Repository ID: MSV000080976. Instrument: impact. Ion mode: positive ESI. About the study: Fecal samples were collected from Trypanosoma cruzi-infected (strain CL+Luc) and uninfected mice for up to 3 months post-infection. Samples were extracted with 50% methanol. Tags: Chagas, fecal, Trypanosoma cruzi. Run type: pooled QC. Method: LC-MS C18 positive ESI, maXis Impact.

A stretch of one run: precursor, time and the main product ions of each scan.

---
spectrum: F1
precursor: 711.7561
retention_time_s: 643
mz: [99.087, 117.096, 133.093, 175.138, 371.246, 380.249, 389.251, 447.292, 460.307, 467.316, 496.335, 525.350, 526.353, 554.375, 563.374, 598.411, 621.416, 641.942, 679.451, 691.971, 692.223, 692.474, 692.720, 699.482, 709.487, 709.746, 709.993, 710.235]
relInt: [27, 21, 20, 24, 22, 21, 23, 22, 22, 27, 25, 24, 33, 29, 27, 19, 20, 22, 24, 29, 23, 35, 20, 26, 49, 86, 100, 61]

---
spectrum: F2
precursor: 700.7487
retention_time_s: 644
mz: [99.088, 117.096, 157.128, 226.955, 233.182, 351.229, 388.246, 389.250, 395.256, 402.262, 409.273, 431.285, 438.292, 446.288, 467.311, 475.313, 482.323, 496.332, 496.833, 505.335, 525.356, 525.854, 554.379, 613.412, 679.461, 698.454, 698.974, 699.232]
relInt: [13, 30, 18, 36, 16, 14, 14, 14, 15, 21, 18, 15, 17, 22, 20, 19, 14, 16, 15, 15, 23, 13, 29, 14, 13, 65, 100, 75]

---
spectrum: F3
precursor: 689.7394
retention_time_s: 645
mz: [117.096, 175.140, 186.130, 226.957, 380.249, 389.251, 395.257, 409.269, 438.290, 438.792, 447.297, 453.298, 467.314, 467.810, 496.327, 505.342, 525.355, 540.357, 547.366, 554.374, 569.380, 583.899, 612.412, 627.930, 667.792, 686.796, 687.971, 688.223]
relInt: [16, 12, 13, 12, 18, 10, 12, 11, 21, 12, 20, 14, 11, 15, 13, 12, 17, 13, 10, 14, 9, 12, 11, 10, 13, 10, 77, 100]

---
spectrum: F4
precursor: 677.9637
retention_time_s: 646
mz: [117.098, 175.140, 233.179, 380.252, 409.273, 409.776, 435.261, 438.294, 447.298, 467.308, 467.815, 496.336, 496.836, 505.345, 518.347, 525.353, 525.857, 548.859, 554.375, 577.382, 583.397, 584.399, 612.416, 621.420, 641.435, 675.450, 675.949, 677.962]
relInt: [11, 10, 8, 9, 16, 8, 8, 16, 13, 23, 14, 21, 10, 9, 11, 18, 10, 8, 20, 9, 14, 11, 11, 12, 11, 16, 13, 100]

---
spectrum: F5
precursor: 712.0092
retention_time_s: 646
mz: [99.088, 117.097, 157.130, 175.139, 186.129, 233.180, 409.270, 415.944, 438.288, 467.309, 467.813, 496.329, 505.333, 525.358, 563.370, 583.392, 583.895, 612.422, 621.411, 691.964, 692.220, 692.475, 692.719, 709.485, 709.737, 709.993, 710.242, 710.492]
relInt: [34, 58, 31, 49, 27, 42, 41, 27, 42, 46, 43, 46, 28, 40, 28, 31, 32, 35, 28, 29, 40, 54, 25, 81, 76, 100, 80, 72]

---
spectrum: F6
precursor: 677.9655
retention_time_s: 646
mz: [115.081, 117.098, 175.138, 233.178, 380.251, 389.257, 409.272, 409.771, 410.266, 438.289, 438.798, 447.295, 461.290, 467.317, 489.317, 490.315, 496.337, 505.335, 518.346, 519.344, 525.356, 554.379, 583.389, 583.898, 612.916, 635.417, 675.944, 677.963]
relInt: [13, 29, 13, 12, 12, 12, 17, 11, 12, 22, 12, 21, 14, 23, 12, 15, 38, 13, 11, 14, 18, 28, 15, 13, 14, 11, 12, 100]

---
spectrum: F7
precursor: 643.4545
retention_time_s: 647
mz: [117.098, 175.137, 240.920, 361.225, 366.243, 380.245, 380.759, 389.255, 431.286, 438.292, 438.793, 447.299, 453.295, 467.308, 487.333, 496.331, 525.348, 525.859, 540.363, 554.365, 569.877, 583.401, 612.423, 640.414, 640.915, 641.187, 641.430, 641.924]
relInt: [11, 15, 9, 9, 12, 12, 10, 14, 9, 18, 10, 17, 17, 25, 12, 15, 11, 9, 9, 9, 9, 15, 9, 100, 82, 10, 30, 28]

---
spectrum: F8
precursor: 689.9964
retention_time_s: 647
mz: [87.051, 99.087, 117.097, 157.129, 175.138, 216.930, 226.957, 409.271, 409.775, 438.291, 447.296, 467.807, 496.334, 511.336, 519.339, 525.351, 554.374, 569.383, 577.382, 583.396, 612.418, 667.454, 667.797, 668.124, 679.465, 687.971, 688.225, 688.473]
relInt: [10, 10, 10, 10, 15, 13, 16, 13, 12, 12, 15, 10, 19, 9, 10, 12, 11, 12, 10, 16, 12, 11, 9, 10, 10, 75, 100, 85]

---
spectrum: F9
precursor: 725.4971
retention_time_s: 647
mz: [87.051, 99.085, 117.097, 157.128, 175.139, 226.956, 233.180, 373.243, 380.250, 431.283, 438.290, 438.796, 447.288, 460.307, 467.313, 475.304, 496.330, 496.835, 525.357, 526.350, 554.878, 583.398, 612.421, 642.431, 709.480, 709.999, 713.986, 725.490]
relInt: [19, 17, 23, 14, 16, 16, 16, 12, 21, 12, 16, 16, 14, 12, 18, 14, 21, 12, 17, 12, 14, 14, 18, 15, 13, 14, 13, 100]

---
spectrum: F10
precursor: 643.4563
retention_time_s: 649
mz: [117.097, 157.129, 366.234, 371.244, 380.248, 389.253, 395.257, 409.268, 424.273, 438.289, 453.298, 453.802, 467.311, 482.316, 496.334, 511.336, 525.360, 525.861, 540.362, 547.365, 554.389, 563.376, 583.384, 640.412, 640.912, 641.426, 641.913, 641.941]
relInt: [26, 14, 11, 18, 15, 13, 14, 20, 12, 20, 16, 12, 14, 16, 21, 14, 14, 21, 13, 12, 12, 12, 11, 100, 69, 30, 11, 12]

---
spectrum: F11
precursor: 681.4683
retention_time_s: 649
mz: [99.088, 175.139, 216.928, 380.247, 389.259, 409.268, 438.292, 438.792, 447.300, 467.311, 525.356, 562.378, 569.374, 576.391, 612.922, 641.937, 666.709, 666.955, 677.708, 677.965, 678.213, 678.414, 678.455, 678.721, 678.961, 679.411, 679.463, 681.465]
relInt: [16, 15, 13, 21, 16, 12, 14, 14, 19, 13, 21, 12, 15, 12, 17, 12, 25, 13, 17, 85, 83, 32, 36, 22, 13, 14, 31, 100]

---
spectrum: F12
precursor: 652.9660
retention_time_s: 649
mz: [117.099, 175.141, 351.236, 380.248, 389.256, 409.272, 409.773, 438.292, 447.297, 460.308, 467.311, 467.814, 487.337, 496.332, 496.836, 504.340, 505.340, 525.358, 525.859, 554.375, 554.878, 562.373, 563.379, 583.396, 583.897, 612.417, 621.422, 651.447]
relInt: [12, 13, 14, 24, 21, 23, 15, 35, 22, 13, 40, 17, 15, 43, 16, 17, 13, 29, 31, 28, 15, 14, 18, 20, 15, 16, 16, 100]

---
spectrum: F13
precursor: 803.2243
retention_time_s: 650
mz: [117.098, 157.129, 175.139, 186.129, 380.248, 389.255, 409.271, 409.772, 438.291, 438.793, 447.295, 467.312, 467.814, 496.333, 496.834, 505.338, 525.355, 525.853, 554.375, 554.876, 563.381, 583.396, 612.416, 621.418, 679.460, 737.504, 795.546, 803.225]
relInt: [11, 6, 8, 6, 7, 8, 13, 7, 15, 8, 9, 15, 7, 16, 8, 9, 13, 10, 10, 7, 8, 8, 6, 7, 8, 10, 11, 100]

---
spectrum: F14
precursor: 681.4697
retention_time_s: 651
mz: [99.086, 117.098, 175.136, 409.271, 424.277, 438.291, 467.309, 467.811, 496.334, 496.830, 505.339, 525.351, 526.349, 554.371, 555.367, 583.400, 641.439, 666.452, 666.700, 666.952, 677.711, 677.965, 678.210, 678.417, 678.462, 679.415, 679.459, 681.467]
relInt: [9, 17, 14, 20, 9, 21, 12, 10, 17, 10, 10, 12, 9, 25, 11, 13, 11, 19, 11, 9, 21, 61, 29, 23, 24, 11, 26, 100]

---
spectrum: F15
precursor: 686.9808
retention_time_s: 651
mz: [99.087, 108.093, 117.098, 157.129, 175.139, 380.251, 389.253, 409.273, 424.277, 431.281, 438.291, 438.789, 447.292, 453.298, 467.313, 468.310, 487.332, 496.332, 511.337, 525.349, 525.855, 554.377, 583.401, 598.399, 606.399, 621.422, 651.428, 679.457]
relInt: [48, 41, 86, 50, 49, 60, 42, 100, 50, 41, 94, 52, 52, 66, 79, 57, 42, 54, 58, 60, 45, 44, 42, 52, 52, 44, 40, 62]

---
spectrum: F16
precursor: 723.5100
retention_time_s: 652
mz: [117.097, 157.110, 175.137, 216.927, 226.955, 233.181, 389.257, 409.268, 438.288, 439.290, 447.287, 496.341, 525.355, 554.366, 555.372, 612.928, 613.395, 621.419, 641.439, 679.460, 681.471, 702.982, 703.228, 703.475, 703.724, 703.979, 720.485, 721.480]
relInt: [79, 53, 89, 43, 57, 60, 49, 42, 61, 43, 57, 53, 72, 55, 48, 54, 44, 51, 56, 54, 64, 68, 98, 87, 100, 62, 62, 69]

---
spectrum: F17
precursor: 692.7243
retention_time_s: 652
mz: [99.087, 117.097, 157.128, 175.140, 226.957, 389.253, 409.270, 431.275, 432.279, 438.289, 438.788, 447.295, 461.291, 467.306, 489.319, 490.312, 496.330, 511.332, 525.350, 547.365, 563.374, 583.393, 591.393, 667.452, 667.794, 679.460, 689.454, 692.723]
relInt: [14, 17, 10, 12, 20, 13, 20, 11, 10, 11, 10, 10, 12, 13, 10, 12, 18, 10, 16, 12, 10, 10, 11, 16, 13, 11, 10, 100]

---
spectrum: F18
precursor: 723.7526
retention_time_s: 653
mz: [87.050, 99.088, 117.098, 137.114, 157.110, 175.138, 186.129, 226.955, 233.179, 389.253, 409.271, 438.290, 467.315, 496.332, 505.333, 525.355, 554.379, 563.380, 584.391, 612.918, 670.464, 679.457, 703.224, 703.476, 703.732, 720.495, 721.483, 721.745]
relInt: [43, 29, 89, 27, 28, 38, 27, 40, 33, 34, 46, 53, 66, 50, 34, 27, 54, 33, 39, 35, 29, 43, 87, 100, 72, 43, 34, 34]

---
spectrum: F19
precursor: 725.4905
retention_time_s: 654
mz: [87.052, 99.087, 115.083, 117.098, 158.970, 175.138, 186.131, 216.928, 233.180, 313.202, 389.249, 409.265, 438.286, 447.290, 467.312, 468.307, 475.305, 496.333, 525.350, 554.374, 555.372, 563.375, 583.396, 584.392, 621.404, 679.462, 692.465, 725.494]
relInt: [18, 15, 15, 28, 17, 24, 18, 16, 18, 14, 18, 18, 20, 20, 26, 14, 16, 24, 23, 14, 17, 14, 16, 14, 14, 14, 15, 100]

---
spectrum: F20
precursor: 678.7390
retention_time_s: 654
mz: [117.097, 175.139, 380.249, 402.265, 409.266, 409.777, 431.285, 438.294, 439.283, 460.305, 467.312, 467.817, 482.315, 496.331, 496.833, 518.347, 525.351, 554.379, 555.376, 583.394, 584.400, 612.421, 612.928, 641.438, 676.453, 676.964, 677.216]
relInt: [17, 17, 18, 20, 20, 19, 22, 24, 14, 13, 29, 14, 15, 28, 16, 16, 30, 20, 20, 14, 16, 16, 13, 14, 27, 88, 100]

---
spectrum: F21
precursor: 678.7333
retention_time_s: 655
mz: [87.051, 117.097, 175.138, 380.251, 409.271, 431.281, 438.290, 439.281, 447.295, 460.307, 467.309, 496.335, 505.339, 525.352, 525.859, 554.374, 554.881, 555.368, 605.403, 612.414, 621.411, 675.444, 675.951, 676.118, 676.463, 676.966, 677.135, 677.216]
relInt: [18, 24, 17, 19, 28, 15, 20, 17, 14, 20, 23, 24, 16, 26, 15, 20, 21, 21, 15, 18, 15, 20, 15, 21, 28, 100, 20, 82]

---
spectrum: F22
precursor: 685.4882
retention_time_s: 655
mz: [87.051, 99.088, 117.098, 157.110, 157.130, 175.138, 186.129, 226.959, 389.258, 395.255, 409.265, 438.288, 447.297, 460.301, 496.834, 497.330, 505.342, 511.344, 524.352, 525.354, 554.377, 555.372, 679.461, 681.719, 681.966, 682.223, 682.467, 683.452]
relInt: [45, 42, 82, 35, 44, 78, 38, 37, 37, 46, 36, 57, 50, 38, 44, 36, 34, 35, 37, 40, 53, 53, 38, 74, 100, 45, 38, 33]

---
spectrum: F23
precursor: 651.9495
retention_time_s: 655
mz: [186.130, 380.251, 380.758, 389.250, 409.272, 417.268, 438.293, 446.290, 447.296, 460.308, 467.310, 467.816, 496.331, 496.828, 505.332, 525.353, 525.855, 533.351, 533.858, 554.377, 554.878, 563.380, 583.401, 612.419, 612.925, 621.425, 648.438, 651.949]
relInt: [14, 26, 14, 15, 35, 17, 30, 17, 24, 16, 35, 21, 42, 17, 20, 26, 29, 22, 24, 21, 16, 18, 18, 15, 16, 18, 21, 100]

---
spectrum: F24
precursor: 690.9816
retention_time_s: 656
mz: [117.098, 133.091, 175.139, 226.958, 409.270, 438.291, 447.296, 467.311, 489.324, 504.329, 519.844, 525.355, 525.855, 533.346, 554.371, 555.376, 577.377, 621.417, 679.461, 687.475, 687.811, 687.970, 688.222, 688.472, 688.721, 688.970, 689.219, 689.454]
relInt: [40, 16, 22, 18, 17, 19, 18, 27, 19, 16, 19, 25, 21, 17, 24, 17, 22, 20, 18, 32, 18, 59, 100, 95, 73, 45, 26, 27]

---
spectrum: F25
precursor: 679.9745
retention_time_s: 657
mz: [117.097, 389.253, 409.269, 438.289, 447.299, 453.301, 460.303, 467.312, 496.341, 525.356, 525.857, 554.376, 583.902, 584.382, 621.417, 627.423, 642.431, 676.449, 676.786, 676.963, 677.213, 677.415, 677.458, 677.712, 677.963, 678.216, 678.418, 678.457]
relInt: [24, 20, 13, 21, 12, 16, 12, 15, 14, 18, 15, 21, 20, 12, 17, 13, 13, 16, 19, 71, 86, 86, 100, 93, 51, 28, 38, 29]

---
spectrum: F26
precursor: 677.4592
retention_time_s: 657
mz: [117.097, 175.141, 380.252, 389.256, 409.268, 417.267, 431.285, 438.289, 447.296, 460.305, 467.309, 467.811, 468.305, 496.335, 505.331, 525.355, 525.856, 547.365, 554.378, 563.372, 576.389, 583.390, 584.386, 621.421, 665.442, 675.451, 675.949, 677.463]
relInt: [16, 15, 23, 18, 27, 15, 19, 26, 16, 15, 24, 17, 32, 36, 24, 20, 17, 18, 27, 15, 14, 20, 15, 15, 15, 16, 17, 100]

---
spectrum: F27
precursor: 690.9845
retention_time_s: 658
mz: [117.099, 175.136, 226.956, 233.180, 389.257, 409.274, 431.282, 438.298, 438.789, 447.298, 460.307, 467.313, 490.315, 496.332, 525.354, 548.362, 554.376, 577.374, 583.392, 612.416, 687.470, 687.812, 687.973, 688.223, 688.469, 688.723, 688.972, 689.453]
relInt: [34, 40, 26, 18, 19, 19, 23, 18, 18, 20, 24, 25, 20, 26, 25, 26, 31, 19, 23, 25, 55, 30, 63, 100, 100, 62, 42, 24]

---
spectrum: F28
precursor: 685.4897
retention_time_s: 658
mz: [87.051, 99.087, 117.098, 133.093, 157.126, 175.139, 186.127, 226.956, 233.178, 313.203, 371.240, 380.250, 389.252, 402.265, 438.288, 467.310, 496.331, 505.336, 519.336, 525.355, 540.363, 583.398, 641.941, 666.704, 679.462, 681.703, 681.962, 682.215]
relInt: [23, 24, 96, 23, 26, 71, 31, 25, 26, 33, 24, 29, 28, 23, 26, 30, 31, 27, 25, 41, 26, 32, 23, 25, 23, 38, 100, 55]

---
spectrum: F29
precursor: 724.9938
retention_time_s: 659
mz: [99.088, 115.083, 117.099, 175.138, 216.928, 226.959, 233.181, 389.256, 409.269, 410.265, 438.291, 439.286, 447.295, 467.312, 496.333, 497.329, 518.343, 525.344, 525.853, 554.375, 562.372, 612.423, 641.437, 642.438, 681.213, 692.216, 699.975, 724.999]
relInt: [16, 17, 28, 22, 17, 17, 24, 13, 18, 14, 20, 17, 14, 17, 21, 18, 13, 17, 15, 30, 13, 14, 17, 16, 15, 15, 13, 100]

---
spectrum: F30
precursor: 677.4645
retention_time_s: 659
mz: [87.052, 117.098, 175.138, 389.253, 402.259, 409.272, 409.769, 410.266, 429.282, 431.282, 438.293, 447.293, 460.305, 467.311, 467.814, 496.328, 496.837, 505.338, 518.350, 525.359, 526.345, 554.372, 554.878, 555.370, 563.386, 583.397, 675.452, 677.465]
relInt: [20, 27, 20, 21, 21, 25, 21, 22, 19, 18, 25, 26, 19, 31, 29, 25, 25, 28, 20, 31, 19, 32, 19, 21, 17, 24, 21, 100]
